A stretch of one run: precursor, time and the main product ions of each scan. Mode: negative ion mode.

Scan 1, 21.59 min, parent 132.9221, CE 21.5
mz,intensity
100.932,6
115.919,100
116.919,4
132.922,21

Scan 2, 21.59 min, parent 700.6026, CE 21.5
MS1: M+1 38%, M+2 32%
mz,intensity
53.009,95
54.083,74
87.007,96
279.827,96
468.704,100
522.001,91

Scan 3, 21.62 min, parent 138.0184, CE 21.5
mz,intensity
108.020,12
118.853,6
118.924,4
122.035,6
138.018,100

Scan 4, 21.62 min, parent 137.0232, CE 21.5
mz,intensity
53.040,13
93.033,89
93.044,55
137.023,100

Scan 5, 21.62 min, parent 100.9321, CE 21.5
mz,intensity
99.924,32
100.924,41
100.932,100
100.944,16
101.023,1

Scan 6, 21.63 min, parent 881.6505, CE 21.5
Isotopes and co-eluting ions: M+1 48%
mz,intensity
68.970,89
68.974,100
130.990,7
177.064,7
516.628,10
633.846,7
851.288,10

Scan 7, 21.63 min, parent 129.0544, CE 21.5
mz,intensity
57.033,36
85.028,100
90.106,38
99.925,74

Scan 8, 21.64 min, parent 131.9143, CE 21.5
mz,intensity
99.924,10
100.932,4
115.919,100

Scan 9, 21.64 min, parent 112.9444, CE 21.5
mz,intensity
68.994,100

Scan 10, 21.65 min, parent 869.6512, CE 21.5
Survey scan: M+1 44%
mz,intensity
73.901,86
84.911,85
200.911,84
412.371,94
435.866,100
473.276,89

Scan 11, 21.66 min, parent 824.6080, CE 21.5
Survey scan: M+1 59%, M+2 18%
mz,intensity
100.932,17
115.919,43
158.974,100

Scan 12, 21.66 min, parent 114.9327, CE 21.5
mz,intensity
68.994,46
97.930,8
99.924,74
114.933,100

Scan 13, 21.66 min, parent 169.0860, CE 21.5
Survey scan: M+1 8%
mz,intensity
71.049,7
97.064,11
125.096,100
129.901,7
169.085,45

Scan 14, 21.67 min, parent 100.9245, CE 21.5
mz,intensity
99.924,30
100.924,40
100.932,100
100.944,17

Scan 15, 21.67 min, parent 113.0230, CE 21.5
mz,intensity
68.994,100

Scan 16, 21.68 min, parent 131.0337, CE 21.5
mz,intensity
85.064,29
87.044,71
99.924,56
113.925,100
131.033,45

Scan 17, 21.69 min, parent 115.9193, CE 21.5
mz,intensity
70.852,2
99.924,11
115.919,100

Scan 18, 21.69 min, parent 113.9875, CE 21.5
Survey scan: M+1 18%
mz,intensity
57.033,4
59.049,3
68.994,100
69.998,80
70.018,4
70.022,20
85.029,2
97.930,9
113.988,22

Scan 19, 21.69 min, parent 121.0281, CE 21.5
mz,intensity
50.404,3
57.415,3
70.771,4
70.774,19
82.592,3
109.185,3
121.028,100

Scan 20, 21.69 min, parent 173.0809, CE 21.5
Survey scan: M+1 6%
mz,intensity
56.082,6
59.012,8
68.986,6
70.991,11
70.995,31
96.099,6
99.924,14
111.080,53
115.920,15
116.927,10
129.878,8
134.962,6
173.081,100

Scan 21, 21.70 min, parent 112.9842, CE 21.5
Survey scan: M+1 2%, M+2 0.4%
mz,intensity
68.994,100
112.984,10

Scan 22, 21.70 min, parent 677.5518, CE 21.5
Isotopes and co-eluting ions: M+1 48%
mz,intensity
155.020,3
276.840,3
284.031,3
633.564,5
677.551,100

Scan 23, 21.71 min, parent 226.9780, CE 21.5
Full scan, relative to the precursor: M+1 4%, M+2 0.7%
mz,intensity
68.994,5
112.984,100

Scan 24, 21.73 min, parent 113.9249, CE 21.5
mz,intensity
57.033,3
59.048,2
68.994,100
69.998,88
97.930,5
113.925,51

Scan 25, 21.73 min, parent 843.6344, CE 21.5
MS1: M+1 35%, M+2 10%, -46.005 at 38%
mz,intensity
100.932,25
102.085,9
115.919,69
116.920,10
158.974,100
159.975,33
218.962,16
218.980,10
316.287,9

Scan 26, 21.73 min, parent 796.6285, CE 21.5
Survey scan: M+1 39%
mz,intensity
65.999,2
68.994,12
112.984,100
261.306,3
394.321,3
415.994,3
495.879,3

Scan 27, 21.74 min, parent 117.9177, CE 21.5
mz,intensity
99.924,100
100.925,11
101.923,3
117.918,34

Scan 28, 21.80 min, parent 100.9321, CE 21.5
mz,intensity
52.970,1
100.932,100

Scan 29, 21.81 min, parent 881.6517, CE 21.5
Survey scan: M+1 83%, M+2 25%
mz,intensity
219.277,100
220.065,43
289.914,47
362.958,53
373.824,48
392.685,47
534.661,47
538.148,50
652.500,45

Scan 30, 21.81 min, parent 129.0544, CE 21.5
mz,intensity
61.061,67
85.028,89
99.924,100
129.054,83

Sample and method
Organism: Solanum lycopersicum
Acquired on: Thermo Q Exactive Plus Orbitrap
Preparation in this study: Roots ground in liquid nitrogen, extracted with isopropanol/chloroform/water plus EquiSPLASH standard; C30 reversed-phase UHPLC, Q Exactive Plus, data-dependent MS/MS, positive and negative mode.
Material: roots
Extract: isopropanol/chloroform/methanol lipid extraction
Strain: Moneymaker
Method: C30 reversed phase, negative mode
Treatment: hypoxia (48 h waterlogging)
Project: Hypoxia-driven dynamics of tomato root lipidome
